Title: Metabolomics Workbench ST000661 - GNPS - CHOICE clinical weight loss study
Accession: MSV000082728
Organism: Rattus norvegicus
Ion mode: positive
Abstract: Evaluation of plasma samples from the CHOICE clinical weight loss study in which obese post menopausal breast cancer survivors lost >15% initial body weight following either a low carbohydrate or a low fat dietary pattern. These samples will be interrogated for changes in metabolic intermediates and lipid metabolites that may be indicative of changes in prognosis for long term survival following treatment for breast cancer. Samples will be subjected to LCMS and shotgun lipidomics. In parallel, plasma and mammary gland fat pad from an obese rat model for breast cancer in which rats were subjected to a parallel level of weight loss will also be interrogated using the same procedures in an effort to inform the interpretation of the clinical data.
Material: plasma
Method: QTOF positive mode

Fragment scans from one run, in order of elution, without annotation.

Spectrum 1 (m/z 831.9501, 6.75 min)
> 125.0005   11
> 166.0609   3
> 184.0743   70
> 184.8578   4
> 184.9709   3
> 185.1777   3
> 341.3061   4
> 506.3587   6
> 524.3677   4
> 524.3890   3
> 627.5160   3
> 810.5995   100
> 810.6541   5
> 811.6101   25

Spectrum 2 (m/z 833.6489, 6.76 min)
> 146.9818   4
> 184.0740   14
> 341.3043   3
> 628.5353   9
> 649.5143   17
> 650.5182   100
> 773.5075   15
> 774.5115   99

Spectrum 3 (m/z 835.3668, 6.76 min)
> 125.0004   3
> 184.0737   100
> 185.0761   11
> 832.9447   3

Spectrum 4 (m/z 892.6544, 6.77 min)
> 184.0737   15
> 506.3573   10
> 526.3306   8
> 608.3186   3
> 832.5610   3
> 834.5709   15
> 834.6019   100
> 892.6553   36

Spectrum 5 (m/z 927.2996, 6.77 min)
> 341.0157   42
> 355.0739   80
> 356.0709   74
> 357.0695   100
> 371.1008   65
> 372.1035   62
> 373.0978   82
> 374.1012   51
> 429.0897   59
> 430.0941   80
> 431.0876   71
> 432.0858   43
> 445.1205   44
> 892.2377   100

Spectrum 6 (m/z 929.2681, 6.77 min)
> 269.0035   7
> 300.0874   9
> 356.0658   14
> 357.0754   7
> 358.0660   7
> 373.1038   15
> 430.1063   12
> 432.0842   7
> 445.1127   9
> 447.1107   7
> 448.1220   15
> 506.1097   11
> 894.2280   16
> 929.2662   100

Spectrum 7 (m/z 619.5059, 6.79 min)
> 241.0839   4
> 243.1004   5
> 297.1470   13
> 299.1632   7
> 341.2088   4
> 353.2132   16
> 395.2563   3
> 507.3841   12
> 535.4122   4
> 563.4473   6
> 563.4701   4
> 591.4832   3
> 601.4970   3
> 619.5107   100

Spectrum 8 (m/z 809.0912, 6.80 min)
> 124.9988   4
> 184.0729   100
> 185.0776   16
> 603.5331   4
> 625.5095   8
> 625.5424   5
> 749.5122   5
> 787.5753   3
> 787.6039   17
> 788.6099   5

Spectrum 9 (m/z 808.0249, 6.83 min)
> 125.0032   7
> 184.0724   91
> 184.0959   3
> 185.0781   7
> 603.5294   3
> 784.1262   8
> 786.5958   81
> 786.6309   9
> 787.5935   100
> 787.6379   17
> 788.6078   40

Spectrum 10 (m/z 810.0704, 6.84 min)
> 125.0004   5
> 184.0738   100
> 524.3687   3
> 626.5291   2
> 750.5061   2
> 808.0300   9
> 808.0703   3

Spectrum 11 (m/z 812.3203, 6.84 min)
> 86.0984   2
> 125.0002   5
> 184.0738   100
> 185.0767   20
> 186.0782   4
> 809.0314   2

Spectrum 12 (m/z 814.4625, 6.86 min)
> 124.9996   5
> 184.0730   100
> 185.0762   37
> 186.0780   36
> 187.0807   7
> 812.0324   4

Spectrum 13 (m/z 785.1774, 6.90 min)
> 125.0068   6
> 184.0726   100
> 185.0785   5
> 503.3419   4
> 577.5367   3

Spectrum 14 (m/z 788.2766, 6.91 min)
> 86.0982   2
> 125.0006   5
> 184.0735   100
> 185.0766   21
> 186.0777   3
> 785.1190   4

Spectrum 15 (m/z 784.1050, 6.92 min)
> 184.0749   100
> 185.0770   13
> 774.6118   14

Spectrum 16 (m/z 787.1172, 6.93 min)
> 86.0979   2
> 125.0006   4
> 184.0734   100
> 784.1129   4

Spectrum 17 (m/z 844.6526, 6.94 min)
> 184.0730   17
> 786.5999   100
> 844.6413   25

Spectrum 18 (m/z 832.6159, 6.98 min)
> 146.9821   4
> 184.0733   4
> 627.5349   8
> 649.5152   95
> 773.5092   100
> 774.6016   9
> 829.9383   4

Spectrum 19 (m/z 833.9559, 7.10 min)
> 184.0716   63
> 185.0759   7
> 346.9525   8
> 649.5179   27
> 650.5176   100
> 774.5085   72
> 812.6494   18
> 813.6409   12
> 814.6176   74

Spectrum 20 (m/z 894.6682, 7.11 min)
> 184.0735   12
> 675.5356   5
> 799.5364   2
> 836.6167   100
> 894.6719   15

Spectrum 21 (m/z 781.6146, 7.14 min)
> 390.2979   1
> 492.3448   5
> 579.5474   2
> 598.5543   12
> 640.5656   1
> 646.4467   1
> 722.5464   18
> 781.6093   100

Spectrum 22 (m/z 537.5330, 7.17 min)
> 253.2714   7
> 254.2712   1
> 264.2693   11
> 265.2729   20
> 266.2747   20
> 267.2786   9
> 267.2922   4
> 281.2917   6
> 282.2841   9
> 283.2789   1
> 284.2868   3
> 285.2866   3
> 519.5225   13
> 537.5364   100

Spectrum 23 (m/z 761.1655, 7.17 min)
> 125.0001   20
> 184.0722   100
> 223.0638   7
> 281.0792   5
> 342.0202   24
> 356.0664   12
> 371.1055   11
> 446.1179   10

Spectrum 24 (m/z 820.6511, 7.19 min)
> 184.0733   26
> 761.5363   4
> 762.6001   100

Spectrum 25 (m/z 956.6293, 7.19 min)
> 184.0732   10
> 762.6017   100
> 956.6300   30

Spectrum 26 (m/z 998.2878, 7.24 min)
> 223.0636   2
> 266.9989   5
> 281.0513   12
> 297.0825   2
> 341.0179   13
> 355.0702   34
> 371.1012   36
> 415.0366   2
> 429.0881   27
> 445.1196   22
> 503.1060   13
> 519.1382   4
> 963.2499   18
> 998.2876   100

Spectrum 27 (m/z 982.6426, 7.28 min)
> 184.0746   24
> 788.6174   100
> 811.6196   4
> 982.6474   22

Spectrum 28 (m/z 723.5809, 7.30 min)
> 580.5356   26
> 581.5395   20
> 582.5432   100

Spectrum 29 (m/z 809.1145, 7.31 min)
> 119.0915   21
> 184.0724   93
> 571.1861   46
> 615.1802   65
> 624.5782   72
> 625.5668   100
> 748.5544   55
> 749.5185   32
> 749.5421   83
> 749.5692   47
> 784.5770   65
> 784.6042   41
> 806.0731   26
> 809.1077   62

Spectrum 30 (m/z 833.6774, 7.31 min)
> 639.4922   2
> 650.5205   3
> 650.5831   67
> 774.5769   100
> 831.0045   4
